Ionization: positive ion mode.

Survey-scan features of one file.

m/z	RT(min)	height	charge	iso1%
355.266	11.33	4.5e1	-	-
569.198	11.33	3.2e1	-	-
545.239	11.33	2.5e1	-	-
113.020	11.33	1.6e1	-	-
406.148	11.33	1.4e1	-	-
338.272	11.33	1.3e1	-	-
1147.418	11.33	1.2e1	-	-
601.217	11.34	5.7e1	-	-
696.361	11.34	3.4e1	-	-
243.207	11.34	2.5e1	-	-
279.223	11.34	2.3e1	-	-
158.001	11.34	1.9e1	-	-
617.173	11.34	1.8e1	-	-
115.969	11.35	2.2e1	-	-
617.206	11.35	2.1e1	-	-
610.201	11.35	1.7e1	-	-
158.963	11.36	5.6e1	-	-
128.956	11.36	2.7e1	-	-
111.988	11.36	1.4e1	-	-
482.291	11.37	4.5e1	-	-
112.520	11.37	1.6e1	-	-
286.108	11.38	1.7e1	-	-
110.023	11.39	2.9e1	-	-
143.962	11.39	2.3e1	-	-
505.218	11.40	5.4e1	-	-
544.231	11.40	2.6e1	-	-
275.192	11.42	4.7e1	-	-
334.234	11.42	3.3e1	-	-
100.511	11.42	3.0e1	-	-
702.333	11.42	2.7e1	-	-
993.527	11.42	2.4e1	-	-
563.158	11.42	1.8e1	-	-
141.958	11.42	3.5e1	-	-
701.320	11.43	7.5e1	-	-
460.257	11.43	5.9e1	-	-
529.222	11.43	5.4e1	-	-
139.993	11.43	2.9e1	-	-
259.197	11.43	2.7e1	-	-
508.249	11.43	1.9e1	-	-
532.182	11.43	1.6e1	-	-
982.454	11.44	5.7e1	1	55
392.165	11.44	3.2e1	-	-
558.131	11.44	2.0e1	-	-
560.141	11.44	1.7e1	-	-
315.189	11.44	1.6e1	-	-
112.524	11.44	1.4e1	-	-
338.267	11.45	1.8e1	-	-
839.432	11.45	1.5e1	-	-
490.233	11.45	1.4e1	-	-
984.476	11.46	5.4e1	-	-
111.525	11.46	2.3e1	-	-
1065.362	11.46	1.2e1	-	-
1026.524	11.47	2.2e1	-	-
501.238	11.47	2.0e1	-	-
130.969	11.48	1.9e1	-	-
488.219	11.48	6.6e1	-	-
529.215	11.48	5.5e1	-	-
288.623	11.48	2.7e1	-	-
412.194	11.49	4.1e1	-	-
528.222	11.49	2.8e1	-	-
288.619	11.49	2.2e1	-	-
158.006	11.49	2.1e1	-	-
506.231	11.49	1.9e1	-	-
527.208	11.50	7.3e1	-	-
412.190	11.50	4.6e1	-	-
560.150	11.50	2.3e1	-	-
229.045	11.50	2.1e1	-	-
534.191	11.50	1.7e1	-	-
140.998	11.50	1.3e1	-	-
287.617	11.51	2.7e1	-	-
559.149	11.51	2.3e1	-	-
1011.411	11.52	3.0e1	-	-
158.004	11.53	2.2e1	-	-
581.244	11.53	1.8e1	-	-
1056.552	11.54	5.5e1	-	-
548.266	11.54	2.4e1	-	-
1077.437	11.54	2.1e1	-	-
1043.477	11.54	1.4e1	-	-
511.220	11.55	6.0e1	-	-
570.206	11.55	1.8e1	-	-
186.952	11.55	1.7e1	-	-
545.755	11.56	3.7e1	-	-
110.020	11.56	2.7e1	-	-
1083.461	11.56	2.1e1	-	-
269.172	11.56	1.8e1	-	-
533.316	11.57	6.8e1	-	-
544.250	11.57	5.4e1	2	74
243.206	11.57	4.1e1	-	-
423.256	11.57	3.6e1	-	-
610.208	11.57	3.0e1	-	-
635.150	11.57	3.0e1	-	-
130.013	11.57	1.4e1	-	-
387.240	11.57	1.4e1	-	-
553.246	11.58	3.1e1	-	-
617.208	11.58	2.1e1	-	-
569.197	11.59	5.9e1	-	-
515.287	11.59	5.1e1	-	-
243.203	11.59	4.4e1	-	-
111.525	11.59	2.7e1	-	-
309.195	11.59	2.3e1	-	-
366.357	11.59	1.7e1	-	-
601.221	11.59	1.7e1	-	-
568.193	11.59	6.4e1	-	-
547.335	11.59	4.6e1	-	-
539.266	11.60	6.0e1	-	-
186.966	11.60	3.2e1	-	-
184.987	11.61	2.2e1	-	-
637.162	11.62	1.9e1	-	-
679.376	11.62	1.4e1	-	-
339.267	11.62	1.2e1	-	-
544.241	11.63	3.4e1	-	-
113.970	11.64	2.7e1	-	-
534.304	11.64	1.9e1	-	-
331.278	11.64	1.4e1	-	-
407.168	11.64	1.3e1	-	-
542.250	11.64	3.3e1	-	-
511.213	11.65	4.2e1	-	-
355.257	11.65	2.6e1	-	-
158.008	11.66	2.2e1	-	-
101.080	11.67	1.3e1	-	-
111.527	11.68	2.6e1	-	-
115.972	11.69	2.1e1	-	-
651.166	11.69	1.5e1	-	-
100.015	11.69	1.6e1	-	-
653.187	11.70	2.2e1	-	-
619.245	11.72	5.3e1	-	-
335.139	11.72	1.4e1	-	-
113.968	11.73	3.6e1	-	-
158.964	11.75	5.1e1	-	-
130.970	11.75	1.7e1	-	-
523.251	11.75	5.2e1	-	-
139.994	11.75	4.0e1	-	-
313.258	11.75	1.7e1	-	-
332.318	11.75	1.6e1	-	-
454.272	11.79	6.9e1	-	-
520.294	11.80	1.7e1	-	-
1102.975	11.80	1.6e1	-	-
184.981	11.80	3.0e1	-	-
158.003	11.80	2.5e1	-	-
478.260	11.82	2.1e1	-	-
140.997	11.82	2.0e1	-	-
507.245	11.83	4.2e1	-	-
529.214	11.84	2.8e1	-	-
184.988	11.86	2.8e1	-	-
261.214	11.87	2.9e1	-	-
158.964	11.88	4.7e1	-	-
497.318	11.88	4.7e1	-	-
100.514	11.88	3.3e1	-	-
471.224	11.89	4.2e1	-	-
130.976	11.89	1.6e1	-	-
142.993	11.90	1.2e1	-	-
679.368	11.91	3.4e1	-	-
529.223	11.91	2.6e1	-	-
182.955	11.91	1.8e1	-	-
507.238	11.91	4.3e1	-	-
111.523	11.92	2.7e1	-	-
366.357	11.93	1.5e1	-	-
530.222	11.93	1.2e1	-	-
139.992	11.94	3.8e1	-	-
115.969	11.94	2.6e1	-	-
455.189	11.95	3.5e1	-	-
415.198	11.95	3.4e1	-	-
100.016	11.95	1.3e1	-	-
128.956	11.96	1.5e1	-	-
487.118	11.96	1.2e1	-	-
672.382	11.98	2.4e1	-	-
141.962	11.99	3.0e1	-	-
158.006	11.99	2.3e1	-	-
101.078	11.99	1.8e1	-	-
139.990	12.00	4.5e1	-	-
703.335	12.00	2.2e1	-	-
112.523	12.01	1.9e1	-	-
356.138	12.01	1.7e1	-	-
380.313	12.01	1.5e1	-	-
401.266	12.03	5.2e1	-	-
336.256	12.03	4.1e1	-	-
111.525	12.04	2.8e1	-	-
184.982	12.05	3.5e1	-	-
182.970	12.05	3.0e1	-	-
143.964	12.06	2.7e1	-	-
423.306	12.06	1.4e1	-	-
101.079	12.06	1.3e1	-	-
130.970	12.06	1.3e1	-	-
433.218	12.08	3.5e1	-	-
128.956	12.08	2.2e1	-	-
445.290	12.08	2.2e1	-	-
141.001	12.08	1.8e1	-	-
271.979	12.08	1.5e1	-	-
436.258	12.09	5.3e1	-	-
186.963	12.09	3.3e1	-	-
141.961	12.11	4.4e1	-	-
510.181	12.11	1.6e1	-	-
223.984	12.12	2.0e1	-	-
277.174	12.13	7.5e1	-	-
276.623	12.13	1.9e1	-	-
112.519	12.13	1.7e1	-	-
511.180	12.13	1.2e1	-	-
476.254	12.13	2.7e1	-	-
158.965	12.14	3.6e1	-	-
111.523	12.14	3.3e1	-	-
